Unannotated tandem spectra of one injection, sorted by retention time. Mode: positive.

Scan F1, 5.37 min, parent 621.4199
138.1836 28
211.1019 30
250.1641 33
288.9329 34
290.9222 33
291.9483 40
415.9838 29
435.9961 38
454.9108 32
621.4240 100

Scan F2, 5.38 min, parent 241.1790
130.0117 52
135.0130 47
138.9520 48
169.0903 49
171.1043 100
172.1058 52
193.9884 48
195.0921 58
196.1176 65
200.9523 54

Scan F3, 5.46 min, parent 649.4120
155.0623 19
207.0610 22
219.0994 19
308.0523 19
333.9573 22
357.1330 19
371.2504 23
371.6839 19
555.4608 21
649.4119 100

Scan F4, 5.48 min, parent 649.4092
271.1541 17
337.1024 17
394.8773 19
543.0998 18
544.4736 18
545.3686 24
603.4111 30
603.4569 25
604.4157 22
649.4097 100

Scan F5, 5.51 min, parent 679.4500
163.0757 51
219.0673 48
443.3998 57
477.0573 46
576.5174 50
577.3397 42
617.3257 46
636.8361 41
677.4473 69
679.4442 100

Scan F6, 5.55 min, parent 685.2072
153.1294 13
251.8831 17
300.0331 30
339.0728 17
353.1437 16
354.0980 100
355.1064 17
356.0960 31
412.1491 14
638.3749 14

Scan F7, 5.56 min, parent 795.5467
176.0424 27
213.1604 29
217.0779 25
265.1205 24
485.1604 21
492.8096 30
505.8180 27
601.9976 22
673.3586 22
795.5474 100

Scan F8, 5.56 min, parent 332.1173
120.9395 48
123.0434 89
136.0397 43
138.0481 50
151.0210 43
154.0152 67
231.0428 63
233.0319 43
247.0421 43
276.0529 100

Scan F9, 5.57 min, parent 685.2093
129.0674 49
227.0785 48
298.0451 100
354.0992 90
355.1014 80
389.0739 57
398.0764 49
423.8351 49
462.2933 55
504.2030 54

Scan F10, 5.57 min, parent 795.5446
112.0875 9
124.1140 11
311.3138 10
363.2113 9
484.8576 10
504.2075 10
528.1310 9
598.3937 10
793.9599 9
795.5421 100

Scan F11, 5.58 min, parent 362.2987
102.0916 51
228.0723 41
279.9075 60
283.2594 39
284.2702 38
303.2061 42
319.0911 39
340.3174 100
340.3498 43
359.2432 40

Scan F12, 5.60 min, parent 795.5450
142.8715 11
175.9549 9
302.1739 10
305.1810 10
323.2032 12
459.9850 9
491.2945 12
494.7814 10
525.0248 9
795.5448 100

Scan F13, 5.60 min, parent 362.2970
102.0685 51
102.0936 49
118.9817 52
123.1160 100
201.1809 47
258.1727 58
276.9117 70
279.9938 55
283.2704 74
353.1688 48

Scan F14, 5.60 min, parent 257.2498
115.9853 27
132.9672 25
167.0056 24
168.9277 24
171.1024 100
180.9212 32
193.0028 28
199.1030 28
212.0891 34
254.9433 36

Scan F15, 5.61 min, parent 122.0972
107.0723 100
107.0914 45

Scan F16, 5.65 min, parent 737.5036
212.1354 58
219.1379 50
240.0962 55
245.1214 48
331.2243 48
392.2440 48
420.1956 62
427.7526 51
520.8463 52
737.4932 100

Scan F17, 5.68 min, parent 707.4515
233.0885 71
248.1436 70
343.0493 79
410.8517 74
435.0898 73
469.2506 100
533.3199 71
660.0259 85
680.5596 86
707.4592 80

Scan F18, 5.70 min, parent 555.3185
48.9664 24
177.0311 40
200.1035 25
233.0907 49
234.0923 25
235.0983 24
289.1518 100
291.1983 25
300.9152 25
312.2969 25

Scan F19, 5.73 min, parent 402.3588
154.9916 17
225.2253 28
241.0067 21
246.9569 21
253.0779 24
258.1980 18
271.0507 19
275.1489 18
283.2621 100
341.2345 17

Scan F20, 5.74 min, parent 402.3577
94.0832 13
116.0216 17
211.0235 16
226.1821 13
271.0572 16
283.2624 100
284.2660 53
300.1599 15
309.1607 15
328.8882 16

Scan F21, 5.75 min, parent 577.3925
188.0466 31
199.1364 30
270.2485 38
323.1420 40
337.2132 32
396.7860 30
449.1299 28
494.7498 40
518.0517 32
577.3860 100

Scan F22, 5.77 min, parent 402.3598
119.0924 72
203.0964 59
254.1568 52
283.0258 43
283.2607 81
284.0547 48
288.3511 49
319.1867 48
359.2497 100
380.9970 46

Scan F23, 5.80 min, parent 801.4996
127.0399 28
184.1126 25
197.0103 25
346.9087 23
363.9276 25
396.2072 24
491.7746 27
514.7769 26
598.0855 23
801.4931 100

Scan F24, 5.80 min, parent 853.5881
147.0817 25
191.1488 31
238.9501 17
338.0688 27
439.0844 22
562.7692 19
612.5602 19
669.2361 21
808.0231 17
853.5883 100

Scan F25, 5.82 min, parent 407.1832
93.0665 42
105.0679 44
133.0633 41
205.2291 45
223.1420 49
228.0866 54
252.1475 50
320.2751 44
351.0392 46
407.1851 100

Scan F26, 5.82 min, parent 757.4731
172.0610 17
199.1025 18
251.0331 15
345.8935 17
386.2746 25
465.1720 14
583.2642 16
679.0336 17
753.9446 16
757.4684 100

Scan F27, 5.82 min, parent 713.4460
202.0198 10
271.2011 10
352.1551 10
367.1657 10
373.0392 10
375.1951 15
407.1777 16
463.2509 15
561.8533 10
713.4429 100

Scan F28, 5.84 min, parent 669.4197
162.9181 6
170.0882 6
278.9789 6
331.1954 5
357.1521 6
419.2190 8
487.9956 5
536.2895 6
656.5085 6
669.4172 100

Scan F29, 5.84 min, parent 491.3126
185.0809 40
257.1535 100
258.1489 64
259.1682 43
263.1501 57
273.1488 50
275.1665 49
292.1591 43
359.2513 45
380.2321 49

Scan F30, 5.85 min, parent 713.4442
249.1828 29
302.0873 31
361.0390 32
366.9948 24
368.0556 28
427.2506 25
453.3159 26
465.1715 27
585.2571 26
713.4440 100

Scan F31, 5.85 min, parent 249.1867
51.9149 36
103.0541 39
115.9510 33
116.9626 29
137.0628 26
155.0859 31
163.0350 44
170.0129 37
193.1220 100
205.1183 23

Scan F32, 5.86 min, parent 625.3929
128.9587 9
141.0883 7
171.0632 10
200.1014 9
245.1467 8
262.1118 7
494.1313 7
533.5743 7
622.0234 10
625.3939 100

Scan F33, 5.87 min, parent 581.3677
107.0730 6
150.0295 6
155.0674 6
187.1856 5
215.0895 10
243.1190 8
243.1626 6
259.1109 9
287.1496 5
581.3663 100

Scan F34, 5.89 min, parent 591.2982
148.0396 8
238.9200 9
259.0917 8
284.1626 8
307.1446 100
308.1502 33
309.1510 12
314.8956 8
499.8463 8
512.2122 8

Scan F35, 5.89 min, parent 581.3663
171.0658 12
201.0768 13
208.9935 13
215.0912 12
297.2059 13
374.4027 11
422.6643 12
467.1161 12
485.9936 12
581.3672 100

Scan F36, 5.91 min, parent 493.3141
142.0568 14
155.0762 17
200.1041 14
213.1485 15
259.2357 15
313.3504 15
368.8926 17
405.3885 15
419.1713 25
493.3110 100

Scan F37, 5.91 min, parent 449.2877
185.1217 10
222.0885 10
269.0724 10
270.8677 11
310.8364 11
311.1979 12
322.1024 12
361.0486 13
424.1876 12
449.2877 100

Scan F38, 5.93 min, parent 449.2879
115.0548 18
132.0829 14
142.0141 15
213.0439 15
217.0278 15
240.9948 15
257.0420 17
401.1622 19
406.0058 15
449.2915 100

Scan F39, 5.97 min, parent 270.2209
49.0236 33
156.9753 30
157.9243 32
170.0962 45
171.1040 48
172.1135 55
184.1094 47
192.2154 32
262.0533 38
270.2196 100

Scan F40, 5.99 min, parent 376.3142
102.0910 100
111.0698 49
123.1169 35
143.0975 47
168.1494 43
202.1049 41
205.0555 47
255.0035 36
311.2945 69
312.3000 44

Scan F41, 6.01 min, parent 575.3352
123.1137 53
161.0993 55
228.9959 61
236.9028 51
286.0880 61
299.1628 100
372.8672 58
382.9461 55
435.2402 52
437.8434 55

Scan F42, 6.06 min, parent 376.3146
113.0631 35
123.1257 42
203.1137 40
256.1141 38
270.9789 36
291.1496 40
302.2047 38
311.2907 100
312.3007 40
368.3553 36

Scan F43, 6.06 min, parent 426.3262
123.1048 50
128.1056 46
132.9580 51
136.8555 55
202.1033 100
232.9310 60
235.8929 53
236.1008 55
311.2965 50
424.3430 65

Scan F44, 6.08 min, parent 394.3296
98.9576 78
102.0502 86
130.8913 74
158.9790 91
202.0653 83
213.9684 100
261.1326 80
269.9966 80
304.1489 75
357.2948 82

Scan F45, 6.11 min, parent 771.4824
166.8665 18
211.0756 19
399.8446 19
420.2484 26
424.0884 20
450.8103 21
541.3155 19
575.6520 19
582.6114 24
771.4874 100

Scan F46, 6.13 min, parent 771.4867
282.9554 23
339.1386 26
339.2449 25
387.8494 23
519.6705 29
523.2614 30
524.4409 26
605.3361 26
610.9954 24
771.4871 100

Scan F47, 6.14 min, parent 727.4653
276.9679 19
293.9546 15
358.8768 15
361.1918 14
375.2034 15
381.2106 14
435.2315 18
479.2373 15
685.4373 15
727.4652 100

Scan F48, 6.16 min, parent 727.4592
156.0715 21
200.1039 17
203.8802 20
210.8445 19
295.0511 19
312.8359 24
413.1429 21
457.1846 19
470.2823 18
727.4606 100

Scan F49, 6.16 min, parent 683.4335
141.0479 18
209.1227 19
248.1032 21
271.1558 28
287.8850 18
297.0598 18
329.7735 18
423.3841 22
470.9689 24
683.4326 100

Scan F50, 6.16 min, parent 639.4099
135.1171 12
141.0503 13
155.0735 12
156.0765 14
271.1067 15
301.1473 26
361.2033 15
362.2329 13
621.8769 13
639.4059 100

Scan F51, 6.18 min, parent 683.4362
80.9294 25
215.0089 22
246.1084 26
283.2600 24
341.3300 21
376.9361 27
529.6952 24
531.4969 30
608.4148 31
683.4310 100

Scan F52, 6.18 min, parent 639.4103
115.9508 9
137.0114 9
155.0682 11
316.1816 10
386.2045 11
396.1637 9
553.3163 12
604.1953 9
636.3881 10
639.4086 100

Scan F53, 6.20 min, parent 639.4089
143.0664 14
163.1033 13
261.0327 15
281.8881 16
311.1935 14
347.1607 16
438.3464 16
513.2786 14
530.8269 13
639.4092 100

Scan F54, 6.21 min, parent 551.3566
155.0609 18
158.9763 18
160.1933 22
165.0766 18
303.0458 19
326.1649 20
355.2057 21
371.8716 18
412.0021 18
551.3563 100

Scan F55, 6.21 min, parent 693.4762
261.1066 16
392.1764 15
403.2263 16
422.9861 19
495.0504 18
526.3060 14
551.1859 17
595.9893 16
691.4221 21
693.4745 100

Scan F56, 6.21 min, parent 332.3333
72.0976 60
126.0100 58
133.1022 58
146.0913 58
154.0167 61
161.0923 70
174.0900 81
196.9571 59
240.2729 63
272.0581 100

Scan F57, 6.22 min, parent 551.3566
112.0490 14
155.0648 11
156.0762 11
171.0705 9
243.1199 9
357.9532 8
463.7996 8
465.2530 12
479.2585 10
551.3553 100

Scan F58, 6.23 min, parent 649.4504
268.0149 19
297.1534 15
352.2523 23
413.1949 19
437.2637 17
468.1130 18
514.2079 14
640.8845 15
647.4383 19
649.4498 100

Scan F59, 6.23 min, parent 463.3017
119.0966 21
127.0398 21
199.2514 20
251.1121 20
262.0434 18
298.1492 19
346.1380 19
397.3013 20
402.1719 19
463.3007 100

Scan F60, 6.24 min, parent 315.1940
102.0582 88
105.0679 75
127.0173 95
140.9176 78
180.0892 75
193.0991 83
213.1246 93
217.9223 100
289.0946 73
299.2223 75

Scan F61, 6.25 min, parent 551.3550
215.0934 34
216.8571 33
232.9274 32
285.9425 39
315.1982 49
319.0260 36
360.9416 41
371.1580 32
421.1501 41
551.3604 100

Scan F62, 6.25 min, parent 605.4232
144.0751 19
267.2203 17
282.1119 15
290.0531 16
301.1845 20
315.1897 62
316.2000 33
419.2651 15
549.3182 18
605.4213 100

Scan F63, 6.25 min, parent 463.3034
118.9923 27
136.9297 24
183.0284 22
225.0458 23
243.1245 24
262.9720 22
337.1549 21
361.2820 21
377.1754 20
463.3039 100

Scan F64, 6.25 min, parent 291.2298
107.0314 53
123.1222 43
141.0712 100
160.1378 62
167.0746 46
231.0600 40
235.1379 58
244.0377 53
273.1285 39
281.1733 45

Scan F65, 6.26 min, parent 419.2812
125.0911 32
149.0214 31
162.9940 33
274.1525 32
293.1501 42
338.1747 32
354.2463 40
363.2215 34
375.1642 40
419.2752 100

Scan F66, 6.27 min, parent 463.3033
75.8722 13
127.0399 16
148.9852 16
182.2244 15
203.0567 14
207.0925 14
318.1134 19
375.9978 15
431.9158 15
463.2982 100

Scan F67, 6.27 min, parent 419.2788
182.0901 69
187.0627 75
226.1402 68
241.0870 68
286.8826 78
291.9309 71
293.1369 100
296.3239 68
327.9252 85
339.2306 74

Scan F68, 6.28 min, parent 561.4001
109.8544 19
183.2010 28
275.1258 20
315.2021 20
407.9243 25
486.3127 28
516.2684 21
518.4096 23
526.3521 20
561.3925 100

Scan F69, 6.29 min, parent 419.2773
117.0768 37
139.0741 44
144.0802 39
147.0820 45
171.0552 37
174.9581 36
202.9804 51
238.1359 36
375.7166 40
419.2773 100

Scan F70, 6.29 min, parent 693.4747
232.8885 15
254.1368 16
369.2518 12
387.9633 22
410.8202 13
470.0451 14
502.1801 13
506.0948 12
588.5071 14
693.4773 100

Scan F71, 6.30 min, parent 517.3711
164.9210 12
185.0972 13
271.1493 13
277.1436 14
297.2123 16
318.7567 19
342.3867 15
391.1531 13
511.2570 13
517.3691 100

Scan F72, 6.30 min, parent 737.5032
135.9884 28
276.9515 34
283.2738 31
358.1233 32
401.2352 30
406.4548 30
459.1785 32
508.0802 30
706.8701 35
737.5111 100

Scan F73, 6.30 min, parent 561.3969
123.1181 75
125.0914 80
192.9862 80
301.1541 80
355.1990 87
386.9682 88
387.0935 75
473.1571 85
501.2884 70
561.3998 100

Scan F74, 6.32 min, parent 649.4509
101.0635 7
143.0643 7
267.9079 8
318.1742 7
373.7593 7
418.2113 6
547.1572 6
617.6753 6
647.4273 8
649.4491 100

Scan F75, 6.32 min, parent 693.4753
56.9262 25
272.1696 21
288.1418 20
291.2176 18
371.1594 18
404.7873 21
500.4510 26
587.3923 20
660.2930 21
693.4796 100

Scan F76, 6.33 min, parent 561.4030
150.8936 33
250.1673 30
277.7271 32
291.8973 34
327.9148 33
330.0230 28
446.2290 34
519.3216 32
536.0639 24
561.3953 100

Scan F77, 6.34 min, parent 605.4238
124.0781 16
159.0315 13
187.0217 14
241.1177 18
278.0948 15
350.2801 21
374.7365 17
445.5094 14
589.2641 14
605.4200 100

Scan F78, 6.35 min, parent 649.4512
133.0817 22
358.1451 19
370.9625 19
423.1662 20
428.3077 19
444.9046 18
551.8355 21
566.6520 22
598.6743 18
649.4481 100

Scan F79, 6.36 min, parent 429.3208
125.1067 82
145.0515 79
158.9563 84
177.1684 96
239.9108 86
273.0464 74
302.1732 79
325.2094 72
341.2342 70
350.3758 100

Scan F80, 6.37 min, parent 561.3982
141.9828 7
156.0064 6
192.9635 6
238.8544 6
250.1917 7
271.0732 8
317.2013 6
339.1635 7
508.7430 6
561.3979 100

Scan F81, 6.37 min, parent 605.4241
136.0043 16
216.1015 14
240.1882 17
259.2508 18
313.1978 16
319.2534 17
395.1892 15
443.8638 14
602.6103 15
605.4242 100

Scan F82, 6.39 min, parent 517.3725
124.0827 8
157.0700 6
174.0905 8
180.9263 6
359.9179 6
369.2169 7
387.1517 6
394.1736 6
488.3601 6
517.3676 100

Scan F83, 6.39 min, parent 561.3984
64.9914 14
79.0355 18
156.9428 16
292.3561 15
311.2920 16
503.3039 14
542.4968 20
559.4315 18
559.7940 16
561.4006 100

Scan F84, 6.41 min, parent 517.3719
231.0571 17
238.0801 15
258.0987 23
330.3298 16
364.9534 14
383.2374 15
456.2948 15
486.4704 17
511.8097 16
517.3683 100

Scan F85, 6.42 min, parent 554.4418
111.1158 18
123.1133 17
174.1193 14
208.1018 17
283.2590 41
284.2644 24
340.3212 100
409.8558 16
445.6733 19
527.9511 18

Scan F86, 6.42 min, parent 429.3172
96.0528 16
109.1317 17
169.1029 14
198.9313 14
214.1196 15
272.9280 16
309.2900 16
311.2919 17
426.9332 15
429.3164 100

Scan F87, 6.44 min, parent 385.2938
58.0488 27
83.8942 23
155.0040 21
175.1162 23
195.0152 24
195.0639 20
288.0536 22
309.2097 19
324.3238 35
385.2895 100

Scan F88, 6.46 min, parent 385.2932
145.0108 14
162.9763 11
180.8112 9
217.1886 10
246.1755 10
259.0910 13
309.1991 11
325.3352 10
383.2493 10
385.2891 100

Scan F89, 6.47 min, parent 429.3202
68.9604 75
109.1026 73
127.0130 95
164.9821 100
217.0009 75
223.0946 71
231.0451 75
268.0150 98
309.2726 80
427.3118 82

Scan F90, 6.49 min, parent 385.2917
50.0334 51
95.0490 51
175.0107 45
211.0957 47
230.8937 48
250.9481 44
314.2451 42
327.2154 47
341.2453 46
385.2904 100

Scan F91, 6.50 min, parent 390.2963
145.0947 45
184.1125 44
198.1180 48
212.1396 53
260.1363 40
314.1921 41
343.8607 44
381.0819 41
388.2841 52
390.2972 100

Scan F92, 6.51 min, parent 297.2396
103.8944 100
171.0943 98
182.9536 89
202.8955 81
208.0306 91
210.1199 85
254.1814 77
268.1101 85
269.1671 96
271.8349 81

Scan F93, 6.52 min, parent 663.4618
329.1272 10
349.0258 10
383.1540 12
384.1966 10
419.9799 10
439.2253 15
495.2587 12
495.2975 13
584.7812 10
663.4644 100

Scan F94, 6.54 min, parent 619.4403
194.1103 14
300.0911 19
320.1474 17
322.0269 14
382.8679 14
399.2362 15
457.3505 16
462.9819 18
617.4227 18
619.4395 100

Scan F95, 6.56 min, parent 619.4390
235.1255 6
242.8667 6
279.8097 6
311.9344 6
377.3065 6
388.4483 6
455.9822 6
612.4410 7
617.4424 6
619.4377 100

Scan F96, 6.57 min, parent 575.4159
188.0217 9
204.0587 9
215.1253 9
303.9746 11
308.9256 9
343.2036 9
371.1730 9
493.0679 8
547.2625 8
575.4106 100

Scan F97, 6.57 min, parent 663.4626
147.1177 57
236.1367 54
281.1998 53
371.1692 50
462.8307 55
495.2653 66
551.3331 76
557.2718 45
623.4344 47
663.4626 100

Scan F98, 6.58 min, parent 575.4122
95.0897 8
108.0594 8
150.0730 9
169.8699 9
208.1679 8
232.0718 8
238.0894 8
327.0391 9
393.2235 10
575.4127 100

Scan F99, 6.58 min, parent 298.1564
105.0700 47
135.0452 53
135.0822 48
136.0499 55
146.0649 49
183.0679 47
197.0773 49
242.0906 80
296.2416 48
298.1552 100

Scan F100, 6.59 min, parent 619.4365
171.1122 64
290.0228 77
298.8818 66
475.2063 54
475.3444 57
515.3686 57
530.1670 59
558.2833 63
575.7377 59
619.4404 100

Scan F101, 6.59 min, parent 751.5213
232.8942 48
375.1028 50
433.1243 44
506.7658 49
538.4480 50
710.3757 64
711.3765 44
712.3696 59
749.5795 49
751.5278 100

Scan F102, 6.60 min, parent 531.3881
103.0562 6
133.0292 6
237.9394 7
263.1567 7
277.1172 7
349.1816 6
375.9598 7
430.9491 6
494.2726 6
531.3885 100

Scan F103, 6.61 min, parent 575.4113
65.9061 22
141.0882 27
191.0419 24
251.1820 22
301.1301 24
389.8042 23
419.7514 27
443.4628 23
445.2753 26
575.4072 100

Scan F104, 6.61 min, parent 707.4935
128.9541 24
145.0518 23
161.1069 18
271.1199 19
371.1782 23
419.0014 21
453.2230 25
546.0593 22
552.8567 19
707.4949 100

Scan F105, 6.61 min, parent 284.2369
96.0921 61
107.0873 81
111.0238 73
170.0947 81
171.1099 100
172.1128 79
184.1146 96
185.1325 96
212.1414 82
266.1030 82

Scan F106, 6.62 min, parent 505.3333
139.0717 55
140.0805 52
177.1106 44
295.2017 49
317.7697 45
327.2845 45
367.1934 51
390.9997 44
419.2663 55
505.3370 100

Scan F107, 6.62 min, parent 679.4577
125.0180 32
183.0989 30
226.9434 30
319.1478 39
383.1448 35
445.7164 33
458.9356 30
607.3854 32
607.4246 32
679.4558 100

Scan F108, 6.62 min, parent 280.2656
121.0247 100
148.0855 34
149.0250 43
151.0502 35
152.1554 38
168.0799 43
184.0887 39
205.2553 38
236.1468 35
246.1319 36

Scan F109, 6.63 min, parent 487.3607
155.0634 18
212.9592 18
224.0707 18
298.2868 18
305.1457 18
344.1783 21
419.1628 20
419.2206 17
485.0931 19
487.3605 100

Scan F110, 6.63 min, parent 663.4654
150.9814 13
159.1270 12
263.9381 12
380.1152 13
439.2116 12
495.2599 20
507.4112 15
551.3281 14
557.5847 12
663.4582 100

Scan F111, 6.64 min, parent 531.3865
116.9732 24
174.1272 32
235.0069 31
251.1815 30
257.8654 26
328.2243 24
342.2609 25
385.0437 22
489.3105 24
531.3901 100

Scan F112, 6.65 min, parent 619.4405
175.0320 11
279.1815 11
356.8511 10
379.3437 10
387.9120 10
411.0377 11
464.7865 10
485.2206 15
616.0829 11
619.4374 100

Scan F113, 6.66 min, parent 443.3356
132.9487 18
147.0022 22
147.0698 29
190.0581 22
211.1855 18
220.9358 19
231.0422 21
258.1309 17
441.3246 24
443.3322 100

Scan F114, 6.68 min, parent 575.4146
112.9910 8
204.9414 8
220.9282 8
222.9163 7
357.1629 8
371.1642 10
374.3092 7
421.8206 7
529.4203 8
575.4118 100

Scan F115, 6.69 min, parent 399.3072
111.0886 47
148.1215 34
154.0637 40
188.9866 40
191.9063 32
252.1825 33
287.0376 34
340.2241 44
343.1931 41
399.3041 100

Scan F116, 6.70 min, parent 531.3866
120.0869 7
121.9018 11
140.1482 7
188.1037 7
209.0129 8
309.1253 7
397.8364 7
446.4550 7
470.7562 8
531.3857 100

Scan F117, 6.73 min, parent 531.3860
189.1208 39
215.1169 41
218.2047 44
271.2538 34
275.0828 36
277.0869 41
325.1845 37
528.8069 38
529.3689 35
531.3853 100

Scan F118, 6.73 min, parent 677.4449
236.2902 50
281.6978 40
302.1527 41
341.1389 41
355.2135 42
432.2798 44
558.6221 54
574.4539 42
626.4258 45
677.4354 100

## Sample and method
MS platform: maXis
Run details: run type: standard; dose: 10 µM; extract: methanol
Data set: NIH Pharmacologically Active Library
